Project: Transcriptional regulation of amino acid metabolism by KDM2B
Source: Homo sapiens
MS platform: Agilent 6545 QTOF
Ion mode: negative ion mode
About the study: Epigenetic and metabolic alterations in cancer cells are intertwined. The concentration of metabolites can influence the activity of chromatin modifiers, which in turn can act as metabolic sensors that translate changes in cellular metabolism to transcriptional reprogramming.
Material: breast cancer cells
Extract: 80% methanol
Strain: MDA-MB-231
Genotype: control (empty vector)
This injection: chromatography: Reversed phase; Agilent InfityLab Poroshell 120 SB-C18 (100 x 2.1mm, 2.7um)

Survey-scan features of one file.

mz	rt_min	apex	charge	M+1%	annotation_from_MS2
228.1601	11.90	3.4e6	1	13
256.9853	12.01	6.1e5	1	7
221.0813	12.17	7.4e5	1	13
173.1172	12.19	4.8e5	-	-
215.1282	12.36	1.6e6	-	-
401.0883	12.40	4.7e5	1	21
514.2850	12.51	1.3e6	1	30
357.0614	12.53	8.0e5	1	19
314.9884	12.54	7.7e5	1	6
251.1284	12.57	6.4e5	1	14	C14H19O4-
193.0859	12.58	1.3e6	1	12
251.0923	12.66	1.1e6	1	14
207.1019	12.66	9.5e5	1	12
881.5257	12.66	7.0e5	1	55
253.1448	12.76	5.4e5	1	17
242.1761	12.88	3.7e7	1	15
278.1531	12.88	9.6e5	1	12
310.1636	12.88	7.5e5	1	18
881.5258	12.93	1.6e6	1	44
420.2516	13.18	4.0e7	1	25
374.2454	13.18	7.4e6	1	22
410.2224	13.18	3.5e6	1	20
785.4752	13.18	5.5e5	1	43
160.8410	13.18	4.7e5	-	-
162.8379	13.18	4.2e5	1	3
795.5040	13.19	6.0e5	1	44
229.1440	13.31	2.2e6	1	13
309.1712	13.66	1.0e6	1	18
293.1762	13.68	1.0e6	1	18
256.1919	13.74	4.2e5	1	18
293.1755	13.83	7.5e5	1	18
315.1817	13.83	7.3e5	1	17	C16H27O6-
224.0924	13.85	5.6e5	1	13
194.0816	13.95	9.1e5	-	-
243.1603	14.15	3.1e6	1	14
405.0991	14.23	8.6e5	1	25
514.2851	14.24	8.5e5	1	27
285.1260	14.33	6.4e5	1	14
270.2073	14.50	8.7e5	1	17
349.0721	14.57	1.2e7	1	22
